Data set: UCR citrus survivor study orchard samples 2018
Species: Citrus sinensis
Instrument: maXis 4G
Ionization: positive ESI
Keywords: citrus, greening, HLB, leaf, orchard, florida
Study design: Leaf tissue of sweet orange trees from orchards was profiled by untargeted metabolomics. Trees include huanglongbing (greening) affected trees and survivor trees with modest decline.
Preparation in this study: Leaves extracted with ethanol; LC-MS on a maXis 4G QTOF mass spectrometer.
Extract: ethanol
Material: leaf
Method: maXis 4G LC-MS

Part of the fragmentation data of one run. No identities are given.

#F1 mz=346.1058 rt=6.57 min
m=97.071 i=41, m=125.054 i=43, m=147.080 i=43, m=162.015 i=36, m=162.035 i=44, m=166.068 i=33
m=200.080 i=35, m=211.098 i=39, m=225.162 i=32, m=227.065 i=66, m=242.118 i=77, m=243.134 i=33
m=243.175 i=174, m=245.121 i=111, m=253.218 i=34, m=273.075 i=55, m=297.120 i=33, m=308.094 i=34
m=330.086 i=36, m=339.103 i=37, m=344.148 i=34, m=346.108 i=999

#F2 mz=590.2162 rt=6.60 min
m=243.171 i=176, m=244.181 i=58, m=245.116 i=93, m=267.100 i=763, m=268.100 i=167, m=269.212 i=102
m=285.116 i=239, m=311.065 i=70, m=324.119 i=63, m=327.158 i=76, m=345.242 i=496, m=346.106 i=716
m=346.243 i=101, m=347.108 i=137, m=349.141 i=999, m=350.147 i=137, m=359.175 i=109, m=365.130 i=61
m=469.329 i=78, m=487.341 i=71, m=587.244 i=63, m=588.287 i=61

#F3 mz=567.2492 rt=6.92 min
m=180.081 i=57, m=181.086 i=65, m=193.089 i=62, m=194.094 i=52, m=196.112 i=44, m=208.116 i=50
m=314.103 i=129, m=338.102 i=46, m=461.148 i=156, m=462.150 i=51, m=465.181 i=54, m=475.168 i=48
m=476.173 i=60, m=479.161 i=166, m=480.161 i=78, m=493.182 i=62, m=494.182 i=147, m=495.186 i=94
m=509.207 i=999, m=510.211 i=361, m=511.218 i=73, m=567.250 i=694

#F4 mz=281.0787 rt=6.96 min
m=79.055 i=937, m=81.068 i=550, m=97.050 i=693, m=102.080 i=713, m=133.066 i=632, m=137.130 i=795
m=162.950 i=632, m=171.945 i=571, m=181.064 i=713, m=183.113 i=652, m=184.077 i=795, m=191.071 i=673
m=203.999 i=591, m=205.120 i=571, m=206.099 i=632, m=230.862 i=550, m=236.146 i=734, m=238.154 i=550
m=239.082 i=550, m=255.071 i=999, m=261.108 i=754, m=279.235 i=734

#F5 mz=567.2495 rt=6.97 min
m=181.089 i=189, m=182.095 i=114, m=229.087 i=100, m=256.060 i=99, m=257.079 i=171, m=258.079 i=143
m=310.111 i=105, m=313.142 i=144, m=335.128 i=98, m=336.130 i=158, m=356.156 i=118, m=423.137 i=215
m=442.154 i=226, m=447.135 i=109, m=465.149 i=233, m=479.156 i=162, m=480.166 i=159, m=495.192 i=684
m=496.195 i=194, m=511.225 i=999, m=512.219 i=308, m=567.252 i=911

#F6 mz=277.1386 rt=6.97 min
m=81.069 i=72, m=98.972 i=60, m=101.007 i=50, m=133.096 i=49, m=139.058 i=64, m=140.985 i=48
m=147.034 i=55, m=149.008 i=48, m=156.039 i=105, m=164.030 i=47, m=165.055 i=49, m=183.085 i=56
m=188.050 i=50, m=219.056 i=47, m=243.105 i=90, m=255.061 i=73, m=264.072 i=279, m=265.079 i=66
m=266.070 i=172, m=273.079 i=144, m=275.078 i=83, m=277.139 i=999

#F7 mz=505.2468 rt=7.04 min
m=180.083 i=37, m=181.089 i=43, m=189.056 i=38, m=196.113 i=53, m=222.092 i=100, m=229.088 i=36
m=251.070 i=40, m=259.106 i=38, m=260.102 i=29, m=261.110 i=32, m=266.155 i=106, m=267.097 i=27
m=267.156 i=28, m=281.080 i=141, m=306.145 i=173, m=337.269 i=46, m=362.057 i=32, m=363.300 i=29
m=447.196 i=32, m=503.285 i=44, m=503.323 i=81, m=505.247 i=999

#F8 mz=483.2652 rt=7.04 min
m=89.060 i=89, m=133.087 i=62, m=147.118 i=42, m=158.059 i=129, m=167.073 i=61, m=168.081 i=36
m=181.089 i=89, m=182.096 i=89, m=189.054 i=70, m=196.110 i=77, m=200.107 i=999, m=201.112 i=127
m=252.074 i=53, m=259.097 i=116, m=265.085 i=36, m=267.159 i=41, m=272.058 i=34, m=273.106 i=48
m=284.169 i=40, m=467.365 i=147, m=481.200 i=252, m=483.269 i=98

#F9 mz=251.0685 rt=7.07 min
m=81.068 i=134, m=98.056 i=53, m=105.032 i=69, m=106.075 i=61, m=137.057 i=52, m=151.053 i=58
m=154.097 i=72, m=169.062 i=52, m=175.076 i=52, m=178.860 i=78, m=195.068 i=178, m=209.153 i=55
m=218.094 i=61, m=221.066 i=55, m=229.276 i=83, m=230.091 i=59, m=231.104 i=59, m=232.105 i=64
m=234.125 i=101, m=235.061 i=61, m=249.110 i=237, m=251.069 i=999

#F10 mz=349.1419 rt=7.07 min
m=121.029 i=56, m=124.991 i=51, m=125.055 i=66, m=130.063 i=49, m=135.080 i=58, m=147.068 i=58
m=155.848 i=58, m=177.078 i=105, m=200.003 i=58, m=206.167 i=75, m=233.125 i=75, m=235.095 i=73
m=245.084 i=96, m=266.856 i=56, m=268.204 i=63, m=281.859 i=56, m=295.192 i=51, m=329.134 i=51
m=341.215 i=63, m=347.169 i=58, m=347.246 i=61, m=349.145 i=999

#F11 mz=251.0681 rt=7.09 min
m=121.049 i=79, m=123.116 i=95, m=124.907 i=77, m=167.907 i=66, m=169.065 i=70, m=174.071 i=143
m=179.070 i=66, m=185.049 i=90, m=191.051 i=79, m=195.066 i=200, m=214.012 i=64, m=215.138 i=73
m=217.077 i=66, m=220.116 i=75, m=226.124 i=77, m=229.083 i=68, m=231.105 i=73, m=232.105 i=62
m=235.134 i=235, m=242.997 i=75, m=249.110 i=136, m=251.068 i=999

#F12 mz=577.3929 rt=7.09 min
m=89.059 i=32, m=125.059 i=39, m=133.101 i=16, m=204.021 i=17, m=220.075 i=24, m=229.089 i=23
m=251.065 i=17, m=322.132 i=36, m=327.154 i=17, m=343.078 i=25, m=345.242 i=23, m=349.142 i=144
m=350.142 i=22, m=357.054 i=20, m=369.128 i=18, m=411.154 i=32, m=423.137 i=17, m=457.671 i=17
m=509.321 i=20, m=523.122 i=17, m=564.203 i=20, m=577.391 i=999

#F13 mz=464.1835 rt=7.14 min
m=97.024 i=26, m=158.059 i=35, m=162.051 i=22, m=181.088 i=27, m=200.107 i=43, m=201.060 i=23
m=222.090 i=145, m=223.091 i=65, m=229.085 i=26, m=240.103 i=62, m=245.085 i=33, m=253.080 i=22
m=259.095 i=33, m=265.085 i=999, m=266.087 i=122, m=279.071 i=23, m=288.083 i=23, m=311.255 i=25
m=382.112 i=31, m=427.114 i=23, m=461.332 i=24, m=464.184 i=963

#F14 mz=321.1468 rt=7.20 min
m=85.063 i=13, m=123.116 i=9, m=149.144 i=9, m=211.055 i=10, m=217.053 i=10, m=245.044 i=15
m=255.072 i=10, m=259.095 i=17, m=260.103 i=16, m=264.078 i=11, m=277.079 i=9, m=280.082 i=9
m=281.080 i=105, m=289.085 i=10, m=294.075 i=35, m=295.080 i=9, m=299.091 i=25, m=301.217 i=22
m=302.245 i=9, m=305.085 i=9, m=319.227 i=25, m=321.148 i=999

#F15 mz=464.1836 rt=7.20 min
m=95.087 i=44, m=147.120 i=51, m=159.033 i=33, m=169.101 i=56, m=177.045 i=45, m=181.082 i=52
m=199.149 i=47, m=222.090 i=204, m=223.090 i=34, m=265.037 i=35, m=265.085 i=999, m=266.086 i=239
m=273.066 i=46, m=280.084 i=44, m=335.193 i=33, m=337.242 i=38, m=366.199 i=32, m=382.101 i=37
m=439.184 i=55, m=457.189 i=166, m=458.187 i=45, m=464.185 i=958

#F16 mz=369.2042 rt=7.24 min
m=240.067 i=94, m=257.065 i=66, m=258.073 i=96, m=272.057 i=68, m=284.054 i=77, m=286.071 i=439
m=287.074 i=125, m=297.064 i=75, m=297.110 i=61, m=298.070 i=49, m=309.103 i=52, m=310.070 i=98
m=312.086 i=247, m=313.092 i=75, m=324.120 i=85, m=326.101 i=58, m=340.119 i=161, m=341.118 i=60
m=354.133 i=71, m=355.140 i=77, m=367.161 i=64, m=369.207 i=999

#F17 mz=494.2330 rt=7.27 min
m=104.107 i=89, m=168.080 i=73, m=184.072 i=200, m=194.096 i=79, m=208.112 i=230, m=213.055 i=331
m=214.058 i=82, m=224.145 i=129, m=236.148 i=217, m=248.145 i=69, m=260.143 i=79, m=265.082 i=128
m=266.154 i=252, m=354.115 i=75, m=422.176 i=163, m=436.190 i=120, m=460.194 i=106, m=463.123 i=85
m=476.225 i=415, m=477.227 i=181, m=492.179 i=101, m=494.233 i=999

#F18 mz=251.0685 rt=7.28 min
m=94.072 i=85, m=115.037 i=118, m=123.077 i=97, m=135.116 i=79, m=154.965 i=79, m=162.142 i=103
m=172.085 i=103, m=176.045 i=135, m=177.019 i=62, m=194.994 i=103, m=195.064 i=76, m=196.064 i=38
m=196.116 i=53, m=206.034 i=91, m=227.065 i=79, m=233.238 i=88, m=235.135 i=85, m=235.214 i=170
m=239.100 i=88, m=251.071 i=999

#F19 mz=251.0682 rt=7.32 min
m=93.072 i=487, m=141.067 i=589, m=141.127 i=384, m=147.083 i=359, m=165.088 i=564, m=169.013 i=461
m=187.986 i=320, m=189.957 i=410, m=191.180 i=564, m=193.120 i=564, m=195.068 i=755, m=196.112 i=999
m=197.121 i=359, m=198.024 i=269, m=204.057 i=333, m=218.093 i=320, m=235.094 i=422, m=237.152 i=858
m=243.056 i=602, m=249.116 i=422

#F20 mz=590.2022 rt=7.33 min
m=81.032 i=47, m=167.069 i=25, m=233.084 i=51, m=243.176 i=48, m=245.084 i=42, m=267.053 i=20
m=268.059 i=53, m=294.076 i=85, m=308.094 i=48, m=310.108 i=59, m=313.146 i=23, m=324.086 i=26
m=324.125 i=286, m=325.126 i=79, m=331.226 i=65, m=332.231 i=36, m=338.103 i=51, m=361.242 i=29
m=381.276 i=28, m=451.318 i=43, m=560.156 i=33, m=590.202 i=999

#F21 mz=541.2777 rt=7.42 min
m=121.067 i=69, m=161.060 i=237, m=175.075 i=85, m=189.056 i=106, m=229.089 i=67, m=267.068 i=75
m=269.192 i=54, m=281.079 i=704, m=282.087 i=105, m=299.096 i=91, m=313.126 i=60, m=341.174 i=220
m=342.175 i=68, m=395.217 i=68, m=421.210 i=120, m=439.208 i=208, m=457.216 i=74, m=538.348 i=106
m=539.171 i=176, m=539.260 i=67, m=539.321 i=999, m=541.277 i=142

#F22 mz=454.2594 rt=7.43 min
m=93.069 i=49, m=121.027 i=210, m=159.119 i=48, m=161.134 i=53, m=162.054 i=66, m=162.137 i=57
m=164.073 i=124, m=180.064 i=399, m=189.049 i=64, m=215.070 i=49, m=229.087 i=115, m=237.125 i=47
m=266.159 i=50, m=275.094 i=55, m=276.121 i=54, m=292.120 i=467, m=309.117 i=44, m=369.162 i=48
m=437.190 i=63, m=451.316 i=55, m=452.308 i=64, m=454.260 i=999

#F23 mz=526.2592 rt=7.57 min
m=144.080 i=79, m=170.098 i=74, m=172.077 i=77, m=181.086 i=235, m=188.070 i=136, m=189.057 i=177
m=194.097 i=109, m=195.105 i=85, m=196.112 i=232, m=200.111 i=80, m=224.109 i=124, m=242.117 i=999
m=243.123 i=157, m=265.080 i=102, m=267.105 i=113, m=386.147 i=93, m=438.207 i=551, m=439.216 i=176
m=452.213 i=109, m=508.246 i=253, m=509.259 i=150, m=526.260 i=288

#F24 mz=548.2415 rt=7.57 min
m=111.081 i=55, m=196.112 i=102, m=203.181 i=81, m=222.950 i=52, m=265.085 i=174, m=266.165 i=76
m=267.160 i=63, m=288.088 i=61, m=306.147 i=175, m=317.182 i=183, m=323.154 i=65, m=388.671 i=54
m=410.713 i=65, m=432.256 i=70, m=460.196 i=53, m=481.211 i=106, m=490.193 i=59, m=499.214 i=215
m=500.219 i=148, m=546.235 i=74, m=546.393 i=60, m=548.243 i=999

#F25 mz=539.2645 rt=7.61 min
m=185.134 i=72, m=229.087 i=63, m=244.061 i=66, m=265.087 i=318, m=266.089 i=64, m=267.091 i=65
m=281.041 i=64, m=281.080 i=999, m=282.081 i=230, m=294.104 i=66, m=299.089 i=218, m=313.142 i=65
m=345.185 i=83, m=375.194 i=126, m=393.210 i=82, m=401.180 i=72, m=419.179 i=66, m=437.192 i=131
m=536.210 i=196, m=537.206 i=236, m=537.301 i=65, m=539.270 i=156

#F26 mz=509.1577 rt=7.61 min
m=213.056 i=45, m=234.091 i=59, m=236.140 i=75, m=237.148 i=57, m=238.158 i=168, m=249.118 i=80
m=250.158 i=51, m=251.069 i=323, m=264.138 i=128, m=265.084 i=238, m=266.084 i=71, m=266.156 i=201
m=272.133 i=98, m=281.079 i=999, m=282.085 i=152, m=299.087 i=47, m=331.286 i=77, m=492.217 i=42
m=506.253 i=139, m=507.178 i=323, m=507.231 i=61, m=507.270 i=110

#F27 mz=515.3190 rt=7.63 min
m=109.100 i=48, m=125.046 i=36, m=159.118 i=43, m=182.099 i=39, m=186.046 i=40, m=194.099 i=54
m=243.101 i=54, m=244.064 i=67, m=252.140 i=45, m=252.179 i=36, m=259.097 i=208, m=260.101 i=40
m=268.165 i=40, m=272.121 i=38, m=275.178 i=49, m=353.274 i=39, m=355.098 i=37, m=374.171 i=44
m=439.195 i=47, m=513.227 i=61, m=513.283 i=55, m=515.321 i=999

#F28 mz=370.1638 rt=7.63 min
m=87.060 i=72, m=129.053 i=82, m=159.008 i=79, m=171.012 i=98, m=218.051 i=66, m=223.056 i=64
m=264.074 i=77, m=281.065 i=69, m=287.059 i=95, m=294.085 i=72, m=299.075 i=109, m=299.170 i=66
m=314.104 i=499, m=315.110 i=100, m=320.099 i=109, m=322.109 i=74, m=324.124 i=66, m=327.208 i=93
m=338.099 i=312, m=339.089 i=71, m=368.150 i=983, m=370.165 i=999

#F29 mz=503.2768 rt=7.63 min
m=131.050 i=102, m=189.054 i=141, m=205.053 i=71, m=218.104 i=74, m=223.137 i=110, m=234.128 i=71
m=236.143 i=142, m=238.156 i=119, m=259.099 i=161, m=259.166 i=404, m=264.105 i=181, m=264.136 i=107
m=265.087 i=999, m=266.084 i=123, m=266.151 i=74, m=281.078 i=84, m=377.101 i=119, m=445.248 i=86
m=485.194 i=197, m=501.215 i=74, m=501.262 i=464, m=503.279 i=999

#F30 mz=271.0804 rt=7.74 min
m=136.930 i=171, m=141.029 i=211, m=159.035 i=245, m=160.050 i=120, m=182.071 i=353, m=182.976 i=114
m=189.053 i=327, m=194.069 i=117, m=196.055 i=117, m=201.045 i=120, m=209.125 i=213, m=210.065 i=276
m=211.074 i=140, m=212.076 i=117, m=225.095 i=179, m=228.028 i=111, m=236.149 i=125, m=238.031 i=120
m=250.067 i=111, m=262.076 i=404, m=269.115 i=114, m=271.081 i=999

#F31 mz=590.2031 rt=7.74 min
m=267.047 i=27, m=268.062 i=76, m=280.059 i=67, m=282.073 i=35, m=294.073 i=37, m=306.075 i=27
m=308.054 i=37, m=308.090 i=82, m=310.073 i=61, m=310.108 i=55, m=322.107 i=49, m=324.121 i=140
m=325.090 i=28, m=325.125 i=22, m=338.102 i=37, m=485.186 i=37, m=486.203 i=25, m=514.114 i=45
m=544.164 i=50, m=549.245 i=21, m=560.152 i=45, m=590.204 i=999

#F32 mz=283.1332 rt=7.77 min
m=117.068 i=57, m=131.050 i=335, m=155.086 i=123, m=159.038 i=151, m=165.072 i=70, m=168.053 i=85
m=175.038 i=68, m=181.061 i=72, m=182.073 i=125, m=189.055 i=422, m=190.058 i=70, m=203.073 i=257
m=210.067 i=65, m=225.093 i=90, m=227.034 i=64, m=262.040 i=58, m=262.075 i=912, m=263.071 i=70
m=271.082 i=999, m=272.089 i=68, m=280.083 i=605, m=283.132 i=320

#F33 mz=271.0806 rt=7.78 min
m=101.064 i=171, m=113.062 i=154, m=135.081 i=253, m=152.061 i=154, m=155.084 i=236, m=159.037 i=219
m=163.077 i=176, m=181.065 i=150, m=182.070 i=159, m=183.078 i=339, m=189.056 i=167, m=197.100 i=176
m=198.067 i=219, m=198.255 i=223, m=210.071 i=167, m=211.073 i=184, m=211.148 i=193, m=225.092 i=232
m=262.075 i=999, m=263.077 i=189, m=265.076 i=163, m=271.082 i=798

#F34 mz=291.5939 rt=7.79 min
m=145.107 i=183, m=172.049 i=196, m=181.064 i=254, m=183.078 i=219, m=211.076 i=352, m=224.010 i=201
m=225.091 i=201, m=227.067 i=210, m=229.960 i=232, m=246.053 i=187, m=251.071 i=870, m=255.052 i=178
m=257.016 i=210, m=259.095 i=227, m=262.079 i=999, m=263.070 i=348, m=265.063 i=277, m=269.080 i=401
m=271.081 i=678, m=280.089 i=616, m=282.121 i=187, m=289.092 i=914

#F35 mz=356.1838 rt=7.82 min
m=129.031 i=172, m=133.100 i=44, m=137.134 i=90, m=147.080 i=42, m=177.042 i=42, m=187.058 i=68
m=192.112 i=91, m=200.071 i=46, m=205.098 i=42, m=241.090 i=50, m=264.157 i=46, m=265.153 i=50
m=273.161 i=87, m=284.055 i=42, m=284.143 i=76, m=296.097 i=48, m=298.067 i=56, m=306.189 i=66
m=306.771 i=45, m=311.258 i=47, m=354.141 i=127, m=356.186 i=999

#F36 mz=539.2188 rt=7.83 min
m=173.045 i=30, m=196.113 i=27, m=201.041 i=68, m=232.111 i=41, m=233.121 i=31, m=234.128 i=93
m=244.060 i=499, m=245.064 i=95, m=249.149 i=35, m=250.160 i=227, m=251.164 i=74, m=257.073 i=29
m=272.056 i=999, m=273.058 i=214, m=274.069 i=131, m=281.079 i=105, m=282.086 i=29, m=481.183 i=34
m=521.207 i=146, m=522.199 i=39, m=523.215 i=49, m=539.220 i=400

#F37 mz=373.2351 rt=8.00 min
m=155.973 i=31, m=163.039 i=39, m=175.038 i=32, m=185.797 i=31, m=245.121 i=30, m=279.179 i=35
m=281.911 i=35, m=313.147 i=36, m=314.071 i=33, m=315.082 i=30, m=316.091 i=31, m=323.218 i=34
m=327.058 i=33, m=327.162 i=82, m=328.155 i=59, m=329.237 i=77, m=338.112 i=38, m=369.036 i=29
m=370.193 i=30, m=371.182 i=38, m=371.254 i=30, m=373.238 i=999

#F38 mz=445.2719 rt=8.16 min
m=81.071 i=86, m=98.983 i=118, m=109.102 i=65, m=123.046 i=50, m=135.113 i=50, m=137.098 i=48
m=155.010 i=501, m=163.151 i=57, m=167.105 i=46, m=183.043 i=999, m=184.044 i=51, m=184.076 i=57
m=237.061 i=44, m=255.120 i=50, m=257.019 i=50, m=272.068 i=45, m=305.240 i=45, m=317.164 i=44
m=375.262 i=44, m=393.245 i=47, m=404.191 i=56, m=416.123 i=68

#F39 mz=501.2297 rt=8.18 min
m=136.931 i=243, m=164.963 i=256, m=175.038 i=100, m=182.973 i=282, m=189.054 i=673, m=200.981 i=149
m=203.069 i=121, m=218.990 i=105, m=229.046 i=159, m=229.089 i=191, m=243.099 i=200, m=253.087 i=245
m=259.097 i=999, m=283.143 i=102, m=319.193 i=165, m=337.208 i=138, m=379.167 i=108, m=445.134 i=473
m=473.200 i=235, m=485.200 i=268, m=499.304 i=100, m=501.231 i=832

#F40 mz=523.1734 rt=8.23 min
m=82.077 i=15, m=194.086 i=16, m=209.097 i=15, m=217.047 i=17, m=220.111 i=18, m=242.130 i=16
m=244.101 i=15, m=249.145 i=22, m=265.083 i=168, m=266.091 i=42, m=267.101 i=18, m=271.099 i=25
m=281.083 i=62, m=282.085 i=32, m=283.083 i=21, m=337.274 i=40, m=498.297 i=16, m=520.333 i=17
m=521.159 i=77, m=521.230 i=20, m=521.329 i=21, m=523.172 i=999

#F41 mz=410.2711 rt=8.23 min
m=86.024 i=23, m=105.069 i=25, m=107.051 i=28, m=107.085 i=29, m=119.086 i=31, m=121.027 i=138
m=121.102 i=22, m=133.101 i=37, m=145.101 i=28, m=157.098 i=30, m=161.096 i=29, m=161.133 i=31
m=164.070 i=151, m=165.091 i=47, m=180.066 i=794, m=181.072 i=75, m=189.165 i=25, m=221.156 i=109
m=222.156 i=26, m=248.129 i=140, m=342.199 i=35, m=410.271 i=999

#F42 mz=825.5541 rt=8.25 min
m=194.086 i=14, m=209.078 i=14, m=218.999 i=18, m=220.990 i=16, m=243.112 i=14, m=265.086 i=29
m=322.107 i=14, m=338.100 i=14, m=495.341 i=40, m=496.176 i=18, m=496.345 i=54, m=497.352 i=22
m=501.231 i=42, m=502.202 i=16, m=502.236 i=30, m=507.184 i=19, m=507.243 i=49, m=584.192 i=15
m=821.604 i=22, m=822.605 i=18, m=823.397 i=16, m=825.553 i=999

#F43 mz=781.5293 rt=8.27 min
m=181.088 i=43, m=196.115 i=50, m=229.085 i=21, m=238.156 i=13, m=266.154 i=30, m=281.082 i=13
m=283.113 i=14, m=284.167 i=22, m=320.096 i=13, m=327.159 i=14, m=337.269 i=20, m=385.197 i=14
m=451.175 i=14, m=452.278 i=12, m=485.270 i=23, m=501.666 i=15, m=507.171 i=18, m=523.342 i=149
m=524.332 i=33, m=573.164 i=12, m=777.574 i=27, m=781.529 i=999

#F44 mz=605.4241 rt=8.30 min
m=125.057 i=11, m=189.058 i=9, m=243.172 i=15, m=281.071 i=5, m=344.239 i=8, m=345.244 i=45
m=347.250 i=7, m=349.143 i=67, m=350.151 i=6, m=351.257 i=11, m=365.137 i=82, m=366.144 i=16
m=483.189 i=6, m=505.163 i=31, m=506.160 i=12, m=602.472 i=8, m=605.425 i=999

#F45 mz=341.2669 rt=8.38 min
m=99.117 i=22, m=117.071 i=25, m=123.117 i=25, m=134.105 i=23, m=135.117 i=22, m=148.079 i=35
m=163.076 i=29, m=203.187 i=24, m=212.040 i=22, m=225.072 i=23, m=231.125 i=22, m=237.075 i=26
m=243.168 i=24, m=251.023 i=29, m=284.138 i=24, m=286.188 i=29, m=293.211 i=32, m=328.137 i=22
m=330.101 i=22, m=339.212 i=25, m=339.280 i=23, m=341.269 i=999

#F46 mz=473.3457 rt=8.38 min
m=97.065 i=33, m=109.100 i=29, m=143.087 i=32, m=148.996 i=59, m=163.154 i=46, m=165.071 i=28
m=189.053 i=32, m=191.035 i=31, m=223.095 i=27, m=229.082 i=63, m=230.090 i=33, m=245.082 i=383
m=289.185 i=30, m=329.063 i=35, m=417.108 i=60, m=443.668 i=37, m=453.332 i=29, m=454.034 i=30
m=454.292 i=28, m=471.271 i=36, m=471.351 i=44, m=473.345 i=999

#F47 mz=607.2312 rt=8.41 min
m=81.031 i=23, m=131.050 i=30, m=159.121 i=20, m=189.057 i=110, m=211.106 i=19, m=265.139 i=21
m=281.083 i=34, m=345.237 i=40, m=346.253 i=65, m=347.256 i=53, m=349.142 i=236, m=350.145 i=67
m=365.138 i=796, m=366.141 i=206, m=379.257 i=22, m=463.132 i=23, m=505.164 i=68, m=506.166 i=27
m=605.237 i=23, m=605.313 i=27, m=605.427 i=28, m=607.231 i=999

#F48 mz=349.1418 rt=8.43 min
m=81.048 i=42, m=121.064 i=47, m=123.068 i=46, m=131.049 i=38, m=135.119 i=38, m=143.865 i=40
m=157.944 i=40, m=161.137 i=41, m=238.120 i=38, m=244.186 i=50, m=245.094 i=44, m=251.076 i=44
m=254.105 i=56, m=263.105 i=57, m=287.097 i=46, m=290.256 i=44, m=299.127 i=42, m=301.009 i=67
m=303.056 i=41, m=347.216 i=40, m=347.255 i=97, m=349.145 i=999

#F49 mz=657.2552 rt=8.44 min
m=335.163 i=102, m=343.225 i=64, m=345.235 i=167, m=349.138 i=88, m=441.190 i=229, m=442.194 i=102
m=455.150 i=69, m=467.175 i=143, m=468.182 i=149, m=469.183 i=189, m=481.154 i=72, m=482.150 i=67
m=496.170 i=90, m=569.242 i=244, m=570.242 i=98, m=571.246 i=80, m=597.236 i=999, m=598.233 i=539
m=599.237 i=304, m=654.304 i=273, m=655.310 i=74, m=657.257 i=969

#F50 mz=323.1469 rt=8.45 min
m=155.087 i=116, m=161.130 i=67, m=203.036 i=104, m=204.992 i=72, m=213.056 i=234, m=215.072 i=111
m=220.117 i=67, m=225.092 i=74, m=241.047 i=213, m=246.122 i=116, m=251.170 i=67, m=253.083 i=100
m=255.063 i=82, m=265.061 i=66, m=281.081 i=505, m=282.080 i=116, m=290.081 i=83, m=294.077 i=198
m=297.112 i=180, m=321.141 i=77, m=321.240 i=342, m=323.149 i=999

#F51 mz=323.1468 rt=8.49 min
m=142.081 i=48, m=161.131 i=45, m=185.057 i=51, m=213.055 i=58, m=227.072 i=106, m=229.049 i=57
m=239.070 i=86, m=241.050 i=137, m=253.092 i=75, m=259.099 i=59, m=271.092 i=60, m=281.078 i=546
m=282.083 i=141, m=285.113 i=148, m=294.075 i=81, m=295.082 i=51, m=297.110 i=122, m=299.089 i=140
m=320.129 i=53, m=321.245 i=121, m=321.342 i=50, m=323.147 i=999

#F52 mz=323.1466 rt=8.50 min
m=129.072 i=69, m=149.059 i=91, m=168.055 i=116, m=178.085 i=80, m=185.060 i=156, m=201.164 i=92
m=239.074 i=349, m=255.069 i=75, m=259.058 i=100, m=259.101 i=105, m=268.068 i=72, m=269.122 i=80
m=271.095 i=104, m=281.078 i=926, m=282.081 i=113, m=294.074 i=135, m=295.123 i=78, m=297.111 i=274
m=299.094 i=250, m=321.145 i=76, m=321.238 i=156, m=323.148 i=999

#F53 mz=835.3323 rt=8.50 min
m=229.082 i=80, m=245.082 i=106, m=250.159 i=93, m=265.081 i=83, m=267.104 i=83, m=284.168 i=99
m=340.124 i=84, m=388.170 i=107, m=397.486 i=80, m=413.183 i=112, m=441.204 i=86, m=460.240 i=185
m=461.237 i=92, m=507.179 i=148, m=509.197 i=155, m=543.406 i=87, m=547.247 i=89, m=607.255 i=398
m=608.264 i=87, m=759.295 i=99, m=831.477 i=130, m=835.336 i=999

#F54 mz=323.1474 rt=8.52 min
m=84.091 i=81, m=123.041 i=115, m=134.060 i=385, m=150.059 i=75, m=159.039 i=81, m=189.056 i=95
m=191.059 i=111, m=213.053 i=97, m=227.069 i=126, m=227.247 i=80, m=231.070 i=83, m=239.066 i=135
m=241.053 i=153, m=271.098 i=116, m=281.077 i=410, m=282.080 i=122, m=294.077 i=124, m=297.107 i=215
m=299.084 i=83, m=299.115 i=92, m=311.131 i=81, m=323.150 i=999

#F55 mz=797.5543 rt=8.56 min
m=105.069 i=27, m=110.975 i=23, m=125.059 i=28, m=133.103 i=23, m=161.134 i=36, m=162.135 i=22
m=201.165 i=49, m=241.158 i=72, m=258.241 i=22, m=285.182 i=148, m=327.082 i=25, m=343.225 i=176
m=344.233 i=56, m=375.253 i=270, m=376.258 i=41, m=420.280 i=21, m=445.292 i=999, m=446.295 i=317
m=447.298 i=30, m=452.222 i=24, m=794.625 i=21, m=795.542 i=33

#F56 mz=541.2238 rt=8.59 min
m=175.039 i=109, m=183.077 i=77, m=185.063 i=71, m=211.075 i=78, m=217.047 i=73, m=229.086 i=147
m=239.071 i=411, m=240.073 i=149, m=247.096 i=70, m=257.081 i=250, m=271.100 i=93, m=272.058 i=169
m=281.079 i=556, m=313.143 i=999, m=314.147 i=464, m=323.128 i=124, m=485.162 i=536, m=486.160 i=156
m=487.173 i=76, m=539.254 i=103, m=539.368 i=68, m=541.222 i=464

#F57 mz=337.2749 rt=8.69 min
m=83.086 i=297, m=85.065 i=248, m=95.091 i=366, m=99.081 i=153, m=118.942 i=153, m=121.103 i=259
m=123.042 i=183, m=161.093 i=153, m=172.045 i=168, m=197.048 i=233, m=209.087 i=206, m=226.065 i=168
m=248.141 i=175, m=253.189 i=156, m=273.220 i=202, m=285.092 i=160, m=296.056 i=172, m=310.070 i=252
m=314.192 i=187, m=319.311 i=255, m=335.267 i=233, m=337.277 i=999

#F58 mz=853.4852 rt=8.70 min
m=133.103 i=13, m=257.082 i=63, m=259.098 i=21, m=281.083 i=24, m=283.117 i=25, m=313.146 i=74
m=324.119 i=14, m=432.242 i=12, m=493.327 i=90, m=494.338 i=41, m=499.172 i=18, m=595.256 i=11
m=595.397 i=999, m=596.401 i=470, m=597.403 i=101, m=613.402 i=27, m=614.393 i=21, m=808.001 i=66
m=809.011 i=18, m=849.455 i=13, m=850.344 i=12, m=851.348 i=11

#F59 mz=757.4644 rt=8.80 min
m=181.084 i=18, m=227.064 i=19, m=250.158 i=15, m=259.093 i=17, m=302.066 i=14, m=311.107 i=18
m=311.143 i=15, m=313.148 i=15, m=319.192 i=18, m=323.819 i=14, m=325.140 i=35, m=377.266 i=519
m=378.271 i=152, m=379.264 i=118, m=381.206 i=175, m=382.214 i=34, m=383.217 i=19, m=403.188 i=999
m=404.191 i=232, m=405.199 i=51, m=529.229 i=19, m=577.319 i=39

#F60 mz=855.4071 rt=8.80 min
m=211.150 i=12, m=335.264 i=12, m=381.201 i=13, m=403.115 i=14, m=403.189 i=999, m=404.191 i=240
m=405.195 i=33, m=409.184 i=12, m=437.135 i=12, m=472.220 i=12, m=475.130 i=15, m=475.212 i=587
m=475.343 i=12, m=476.212 i=138, m=477.219 i=24, m=493.328 i=16, m=493.824 i=14, m=595.343 i=17
m=595.398 i=217, m=596.403 i=44, m=597.404 i=14, m=673.444 i=15
